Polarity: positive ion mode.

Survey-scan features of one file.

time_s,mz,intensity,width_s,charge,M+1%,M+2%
1032,489.353,2.7e1,7,-,-,-
1032,774.581,2.5e1,3,-,-,-
1032,717.567,2.1e1,4,-,-,-
1033,665.478,7.2e1,7,-,-,-
1033,682.641,5.1e1,9,-,-,-
1033,441.306,4.5e1,11,-,-,-
1033,573.507,3.8e1,6,-,-,-
1033,523.506,3.5e1,7,-,-,-
1033,787.720,2.0e1,5,-,-,-
1033,341.279,1.9e1,5,-,-,-
1033,609.617,7.1e1,14,-,-,-
1033,545.477,3.5e1,8,-,-,-
1034,668.620,5.4e1,8,-,-,-
1034,443.338,5.2e1,2,-,-,-
1034,537.527,4.6e1,7,-,-,-
1034,385.298,3.8e1,12,-,-,-
1034,699.637,3.7e1,5,-,-,-
1034,703.693,3.4e1,6,-,-,-
1034,484.490,2.4e1,7,-,-,-
1034,480.462,2.3e1,6,-,-,-
1034,102.093,2.3e1,7,-,-,-
1034,359.238,1.5e1,4,-,-,-
1034,568.592,7.4e1,5,-,-,-
1034,670.621,4.8e1,6,-,-,-
1034,641.596,4.4e1,5,-,-,-
1034,399.316,4.4e1,7,-,-,-
1034,697.639,3.1e1,5,-,-,-
1034,726.695,3.0e1,9,-,-,-
1034,735.500,1.5e1,3,-,-,-
1035,616.577,7.0e1,6,-,-,-
1035,591.560,7.0e1,6,-,-,-
1035,567.572,5.8e1,4,-,-,-
1035,419.326,5.5e1,7,-,-,-
1035,661.640,5.5e1,10,-,-,-
1035,659.622,5.1e1,11,-,-,-
1035,537.519,4.7e1,5,-,-,-
1035,720.720,4.7e1,5,-,-,-
1035,558.510,3.9e1,7,-,-,-
1035,569.581,3.5e1,9,-,-,-
1035,724.678,2.8e1,5,-,-,-
1035,103.958,2.5e1,7,-,-,-
1035,562.543,7.2e1,10,-,-,-
1035,574.532,6.6e1,8,-,-,-
1035,704.696,6.6e1,5,-,-,-
1035,672.642,6.5e1,9,-,-,-
1035,577.549,6.2e1,3,-,-,-
1035,598.628,5.1e1,3,-,-,-
1035,641.579,4.4e1,4,-,-,-
1035,521.493,3.7e1,8,-,-,-
1035,505.441,3.4e1,4,-,-,-
1035,506.472,3.3e1,3,-,-,-
1035,575.417,3.0e1,7,-,-,-
1036,680.675,6.9e1,9,-,-,-
1036,526.525,6.1e1,5,-,-,-
1036,589.551,6.0e1,15,-,-,-
1036,551.532,5.5e1,2,-,-,-
1036,555.562,3.2e1,4,-,-,-
1036,494.465,3.1e1,11,-,-,-
1036,533.485,2.8e1,4,-,-,-
1036,544.489,2.4e1,3,-,-,-
1036,380.340,2.2e1,6,-,-,-
1036,752.716,2.1e1,5,-,-,-
1036,250.182,2.0e1,5,-,-,-
1036,364.347,1.4e1,5,-,-,-
1036,652.661,7.4e1,15,-,-,-
1036,628.574,5.6e1,8,-,-,-
1036,642.594,5.0e1,7,-,-,-
1036,573.520,4.8e1,4,-,-,-
1036,701.671,3.5e1,5,-,-,-
1036,124.089,1.4e1,5,-,-,-
1037,536.519,6.3e1,11,-,-,-
1037,718.694,6.0e1,5,-,-,-
1037,645.618,5.8e1,10,-,-,-
1037,487.367,4.4e1,8,-,-,-
1037,584.615,4.3e1,4,-,-,-
1037,639.680,2.9e1,4,-,-,-
1037,414.282,1.6e1,7,-,-,-
1037,690.681,7.4e1,8,-,-,-
1037,688.666,6.6e1,6,1,60,-
1037,601.544,4.9e1,6,-,-,-
1037,651.670,4.2e1,6,-,-,-
1037,613.545,4.1e1,9,-,-,-
1037,559.509,4.1e1,11,-,-,-
1037,677.680,3.8e1,3,-,-,-
1037,479.423,2.2e1,4,-,-,-
1037,478.444,1.9e1,6,-,-,-
1037,491.435,1.8e1,4,-,-,-
1038,548.519,6.2e1,17,-,-,-
1038,583.597,4.4e1,5,-,-,-
1038,571.494,4.3e1,6,-,-,-
1038,487.382,4.0e1,11,-,-,-
1038,625.548,3.5e1,4,-,-,-
1038,612.647,3.3e1,4,-,-,-
1038,529.450,3.2e1,5,-,-,-
1038,452.415,2.1e1,7,-,-,-
1038,158.968,2.0e1,8,-,-,-
1038,603.570,6.1e1,3,-,-,-
1038,728.674,4.0e1,4,-,-,-
1038,687.635,3.9e1,5,-,-,-
1038,570.606,3.5e1,4,-,-,-
1038,459.351,2.7e1,5,-,-,-
1038,748.726,2.6e1,6,-,-,-
1038,265.966,2.4e1,6,-,-,-
1038,767.572,1.8e1,4,-,-,-
1039,631.592,6.3e1,9,-,-,-
1039,572.506,5.2e1,7,-,-,-
1039,508.491,4.8e1,11,-,-,-
1039,547.498,4.7e1,22,-,-,-
1039,716.714,4.1e1,3,-,-,-
1039,698.643,3.9e1,5,-,-,-
1039,708.711,3.9e1,7,-,-,-
1039,669.633,3.5e1,5,-,-,-
1039,355.290,2.6e1,5,-,-,-
1039,656.609,5.5e1,11,-,-,-
1039,629.574,4.8e1,7,-,-,-
1039,655.605,4.6e1,6,-,-,-
1039,523.498,4.2e1,19,-,-,-
1039,535.506,4.1e1,9,-,-,-
1039,413.277,3.7e1,3,-,-,-
1039,720.738,3.1e1,4,-,-,-
1040,663.667,5.2e1,16,-,-,-
1040,675.658,5.2e1,6,-,-,-
1040,510.507,5.0e1,8,-,-,-
1040,586.533,4.9e1,16,-,-,-
1040,573.511,3.9e1,5,-,-,-
1040,542.568,3.0e1,8,-,-,-
1040,396.339,1.7e1,6,-,-,-
1040,645.605,6.1e1,9,-,-,-
1040,534.502,5.0e1,8,-,-,-
1040,422.384,2.8e1,4,-,-,-
1040,514.422,1.9e1,4,-,-,-
1040,491.445,1.8e1,5,-,-,-
1041,562.532,7.1e1,6,-,-,-
1041,649.635,6.5e1,12,-,-,-
1041,647.629,5.7e1,4,-,-,-
1041,615.563,5.7e1,6,-,-,-
1041,544.488,2.6e1,5,-,-,-
1041,652.673,7.0e1,9,-,-,-
1041,577.548,6.7e1,2,-,-,-
1041,690.686,6.5e1,5,-,-,-
1041,617.578,6.1e1,8,-,-,-
1041,524.520,6.1e1,5,-,-,-
1041,686.657,5.9e1,6,-,-,-
1041,575.537,5.6e1,8,-,-,-
1041,643.593,5.2e1,12,-,-,-
1041,526.534,4.9e1,5,-,-,-
1041,539.537,4.6e1,4,-,-,-
1041,722.712,4.3e1,4,-,-,-
1041,719.709,2.8e1,7,-,-,-
1041,313.244,2.8e1,12,-,-,-
1041,265.972,2.7e1,2,-,-,-
1041,493.452,2.6e1,6,-,-,-
1041,501.404,2.4e1,4,-,-,-
1042,574.536,6.0e1,20,-,-,-
1042,696.671,5.5e1,3,-,-,-
1042,684.653,5.2e1,4,-,-,-
1042,710.692,4.6e1,4,-,-,-
1042,585.510,4.2e1,10,-,-,-
1042,683.640,3.8e1,7,-,-,-
1042,583.605,3.6e1,4,-,-,-
1042,507.465,2.6e1,10,-,-,-
1042,752.521,2.0e1,5,-,-,-
1042,588.548,7.2e1,20,-,-,-
1042,600.555,5.9e1,4,-,-,-
1042,401.288,4.3e1,7,-,-,-
1042,371.281,2.4e1,3,-,-,-
1043,670.634,5.3e1,9,-,-,-
1043,614.551,4.9e1,4,-,-,-
1043,496.492,4.0e1,7,-,-,-
1043,355.280,2.5e1,5,-,-,-
1043,273.172,2.2e1,4,-,-,-
1043,666.678,6.7e1,4,-,-,-
1043,609.615,6.3e1,5,-,-,-
1043,587.536,4.8e1,6,-,-,-
1043,537.519,4.7e1,8,-,-,-
1043,549.506,4.4e1,3,-,-,-
1043,520.488,3.7e1,4,-,-,-
1043,339.355,3.0e1,4,-,-,-
1043,584.614,2.4e1,3,-,-,-
1043,102.089,2.1e1,10,-,-,-
1044,546.495,4.6e1,9,-,-,-
1044,514.536,2.1e1,7,-,-,-
1044,565.555,6.4e1,25,-,-,-
1044,589.543,6.0e1,10,-,-,-
1044,553.548,6.0e1,4,-,-,-
1044,575.526,4.8e1,6,-,-,-
1044,717.693,3.4e1,5,-,-,-
1044,475.393,2.4e1,5,-,-,-
1045,540.550,6.8e1,22,-,-,-
1045,621.610,6.6e1,5,-,-,-
1045,687.658,4.6e1,4,-,-,-
1045,532.494,3.1e1,4,-,-,-
1045,555.570,3.1e1,5,-,-,-
1045,438.390,2.1e1,4,-,-,-
1045,527.552,2.0e1,4,-,-,-
1045,706.700,6.8e1,12,-,-,-
1045,561.518,5.0e1,10,-,-,-
1045,663.670,4.8e1,6,-,-,-
1045,413.284,3.9e1,9,-,-,-
1045,545.483,3.7e1,8,-,-,-
